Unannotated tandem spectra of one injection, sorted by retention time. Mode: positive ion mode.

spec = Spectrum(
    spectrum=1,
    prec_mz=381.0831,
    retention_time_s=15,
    Mz=np.array([70.0631, 84.0812, 110.0697, 126.0538, 128.1073, 130.0861, 148.0589, 150.0921, 154.0862, 161.0272, 188.0909, 191.1158, 203.0521, 216.1249, 225.1261, 275.1752, 320.1969, 338.2090]),
    h=np.array([5, 16, 10, 6, 5, 15, 6, 5, 5, 6, 5, 9, 100, 7, 5, 10, 10, 16])
)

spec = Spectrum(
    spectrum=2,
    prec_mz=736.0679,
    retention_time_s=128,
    Mz=np.array([115.0362, 622.0305, 644.0076, 645.0165, 646.0052]),
    h=np.array([17, 6, 100, 11, 4])
)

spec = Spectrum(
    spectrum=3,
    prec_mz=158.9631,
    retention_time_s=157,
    Mz=np.array([77.0064, 78.9974, 89.0371, 116.0489, 130.0627, 144.0435]),
    h=np.array([6, 5, 34, 100, 6, 66])
)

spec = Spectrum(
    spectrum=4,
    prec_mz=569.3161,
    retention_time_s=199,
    Mz=np.array([147.0582, 185.1696, 213.1594, 227.1037, 229.1541, 245.1096, 485.2502, 569.3142]),
    h=np.array([2, 3, 3, 2, 2, 11, 2, 100])
)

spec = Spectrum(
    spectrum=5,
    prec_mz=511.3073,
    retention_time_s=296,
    Mz=np.array([445.1911, 509.2988, 511.3022]),
    h=np.array([3, 3, 100])
)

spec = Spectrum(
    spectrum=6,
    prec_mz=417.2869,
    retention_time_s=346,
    Mz=np.array([91.0548, 107.0862, 119.0847, 120.0875, 133.0617, 135.0797, 147.0607, 154.9281, 417.2829]),
    h=np.array([2, 4, 45, 2, 2, 5, 1, 1, 100])
)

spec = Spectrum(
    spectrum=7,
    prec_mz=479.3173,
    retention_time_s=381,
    Mz=np.array([479.3145]),
    h=np.array([100])
)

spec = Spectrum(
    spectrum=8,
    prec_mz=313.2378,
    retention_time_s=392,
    Mz=np.array([95.0838, 107.0844, 119.0870, 149.0128, 204.9283, 226.1476, 235.1535, 244.1607, 261.1242, 313.2343]),
    h=np.array([5, 5, 10, 5, 4, 15, 7, 6, 5, 100])
)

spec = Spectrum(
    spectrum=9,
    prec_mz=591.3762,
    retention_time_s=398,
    Mz=np.array([533.3631, 534.3727, 589.2630, 591.3725]),
    h=np.array([10, 3, 3, 100])
)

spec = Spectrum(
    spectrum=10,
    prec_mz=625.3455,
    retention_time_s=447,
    Mz=np.array([331.9554, 351.9629, 393.9683, 413.9795, 415.9729, 455.9871, 475.9940, 477.9898, 540.0058, 541.0098, 558.0174, 622.0293, 623.0327]),
    h=np.array([1, 1, 2, 1, 2, 2, 3, 4, 11, 3, 4, 100, 25])
)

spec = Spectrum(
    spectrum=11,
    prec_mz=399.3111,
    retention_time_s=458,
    Mz=np.array([84.9577, 156.9920, 157.0125, 311.2910, 337.2072, 399.3066]),
    h=np.array([5, 5, 6, 11, 10, 100])
)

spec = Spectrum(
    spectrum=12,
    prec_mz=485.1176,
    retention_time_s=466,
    Mz=np.array([116.9176, 375.1687, 485.1126]),
    h=np.array([5, 5, 100])
)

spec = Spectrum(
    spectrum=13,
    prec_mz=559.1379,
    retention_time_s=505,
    Mz=np.array([559.1301, 559.3761, 559.4174]),
    h=np.array([100, 3, 4])
)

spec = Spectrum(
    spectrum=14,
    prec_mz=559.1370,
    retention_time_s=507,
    Mz=np.array([198.8630, 559.1297]),
    h=np.array([2, 100])
)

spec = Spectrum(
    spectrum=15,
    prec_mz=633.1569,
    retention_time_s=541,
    Mz=np.array([225.0588, 285.0126, 299.0624, 301.0648, 355.0735, 356.0709, 357.0647, 358.0695, 361.0317, 633.1501]),
    h=np.array([1, 1, 1, 1, 1, 1, 3, 1, 1, 100])
)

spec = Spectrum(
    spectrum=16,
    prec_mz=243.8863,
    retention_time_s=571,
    Mz=np.array([107.0595, 115.9639, 124.0862, 148.0872, 165.1128, 192.8789, 202.8665, 228.8972]),
    h=np.array([5, 7, 100, 16, 7, 5, 6, 12])
)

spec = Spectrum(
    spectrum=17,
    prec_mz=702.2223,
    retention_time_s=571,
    Mz=np.array([223.0638, 266.9969, 281.0523, 285.0111, 286.0060, 297.0851, 299.0622, 300.0634, 301.0544, 341.0202, 355.0705, 356.0808, 359.0311, 360.0244, 371.1026, 372.0992, 429.0853, 430.0988]),
    h=np.array([29, 12, 12, 14, 9, 18, 27, 12, 12, 9, 100, 14, 34, 11, 21, 14, 21, 10])
)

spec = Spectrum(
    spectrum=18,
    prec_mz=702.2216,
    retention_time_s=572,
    Mz=np.array([80.9460, 184.8838, 223.0681, 244.8486, 281.0536, 285.0076, 299.0615, 300.0625, 341.0216, 355.0677, 357.0717, 359.0286, 360.0300, 361.0213, 371.0993, 372.1098, 429.0891, 431.0867]),
    h=np.array([27, 15, 16, 20, 22, 36, 45, 15, 15, 100, 23, 36, 15, 16, 28, 19, 30, 15])
)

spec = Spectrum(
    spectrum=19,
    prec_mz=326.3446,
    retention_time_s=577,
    Mz=np.array([115.9634, 116.9712, 192.8707, 202.8697, 210.8842, 215.8871, 228.8938, 230.8684, 233.9042, 234.9005, 235.8937, 238.8775, 243.8849, 261.8937, 326.3436]),
    h=np.array([5, 10, 8, 7, 7, 13, 10, 7, 11, 7, 5, 14, 15, 9, 100])
)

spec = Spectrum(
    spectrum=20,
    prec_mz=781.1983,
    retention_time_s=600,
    Mz=np.array([80.9465, 223.0616, 224.0598, 225.0454, 281.0545, 284.8128, 285.0098, 286.0105, 344.7678, 355.0703, 356.0661, 357.0706, 359.0255, 361.0278, 373.0990, 429.0898, 433.0836, 781.1887]),
    h=np.array([1, 3, 2, 1, 1, 1, 3, 2, 1, 4, 3, 4, 3, 2, 3, 1, 1, 100])
)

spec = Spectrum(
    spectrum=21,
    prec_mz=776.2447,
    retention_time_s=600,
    Mz=np.array([149.0457, 223.0636, 224.0653, 225.0428, 266.9976, 281.0542, 285.0104, 299.0606, 300.0608, 341.0176, 355.0688, 356.0680, 357.0691, 359.0287, 360.0278, 371.1015, 429.0873, 445.1185]),
    h=np.array([15, 55, 18, 12, 23, 31, 25, 42, 20, 15, 100, 33, 24, 41, 14, 46, 27, 17])
)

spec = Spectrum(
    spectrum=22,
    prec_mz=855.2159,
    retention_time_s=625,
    Mz=np.array([223.0658, 285.0083, 299.0634, 300.0620, 301.0595, 355.0692, 356.0726, 357.0679, 358.0651, 359.0278, 360.0287, 361.0260, 371.1001, 372.1045, 373.1004, 430.0877, 431.0885, 855.2090]),
    h=np.array([8, 7, 8, 7, 6, 31, 24, 27, 7, 9, 8, 7, 8, 8, 7, 7, 6, 100])
)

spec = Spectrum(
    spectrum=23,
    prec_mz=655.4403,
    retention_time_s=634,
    Mz=np.array([123.0437, 190.9032, 197.0776, 221.1110, 311.1378, 365.1886, 417.2405, 445.2730, 446.2798, 460.2963, 461.2982, 462.2972, 655.4332]),
    h=np.array([3, 6, 7, 3, 3, 3, 5, 15, 10, 64, 18, 7, 100])
)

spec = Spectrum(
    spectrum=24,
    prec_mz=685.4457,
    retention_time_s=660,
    Mz=np.array([295.1547, 329.1556, 683.3373, 683.4336, 683.5952]),
    h=np.array([46, 45, 41, 100, 48])
)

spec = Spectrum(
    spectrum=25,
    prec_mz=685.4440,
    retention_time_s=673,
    Mz=np.array([685.4363]),
    h=np.array([100])
)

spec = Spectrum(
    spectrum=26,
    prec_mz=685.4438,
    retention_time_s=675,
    Mz=np.array([685.4359]),
    h=np.array([100])
)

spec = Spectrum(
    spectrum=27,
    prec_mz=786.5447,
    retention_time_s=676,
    Mz=np.array([122.0962, 124.0859, 125.0896, 226.9530, 325.1640, 439.1975, 495.2686, 496.2697, 551.2513, 551.3264, 552.3360, 553.3348, 607.3904, 608.3948, 609.3962, 663.4570, 664.4622, 665.4574]),
    h=np.array([37, 100, 8, 5, 3, 4, 24, 13, 3, 38, 17, 7, 38, 21, 4, 36, 17, 5])
)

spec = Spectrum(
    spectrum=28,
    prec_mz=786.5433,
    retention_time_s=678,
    Mz=np.array([122.0948, 123.0407, 124.0870, 125.0864, 205.0443, 216.9224, 226.9497, 495.2736, 496.2785, 551.3297, 552.3306, 553.3400, 607.3921, 608.3925, 609.3969, 663.4501, 664.4506, 665.4647]),
    h=np.array([19, 7, 100, 5, 5, 6, 11, 18, 7, 30, 17, 5, 33, 21, 8, 23, 19, 5])
)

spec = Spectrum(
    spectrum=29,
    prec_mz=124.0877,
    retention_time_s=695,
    Mz=np.array([77.0394, 79.0541, 91.0505, 106.0643, 107.0716, 120.0797, 121.0874, 122.0956, 124.0870]),
    h=np.array([10, 17, 4, 23, 28, 14, 36, 100, 12])
)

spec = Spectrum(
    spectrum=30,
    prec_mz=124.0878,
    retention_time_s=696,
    Mz=np.array([77.0379, 79.0525, 80.0565, 81.0695, 92.0500, 95.0469, 105.0433, 106.0657, 107.0709, 108.0732, 120.0799, 121.0874, 122.0956, 124.0846]),
    h=np.array([8, 21, 5, 5, 4, 4, 5, 18, 21, 5, 16, 31, 100, 16])
)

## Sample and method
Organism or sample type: Mus musculus
Acquired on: maXis
Preparation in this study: Samples extracted in 1:1 methanol/water with sulfamethazine, homogenized, dried and resuspended with sulfadimethoxine; C18 reversed-phase UHPLC-MS/MS on a Q-Exactive.
Time: day 9 of C21
Treatment: control virus (no DREADD) with C21
Material: feces
Genotype: TH-Cre
Accession: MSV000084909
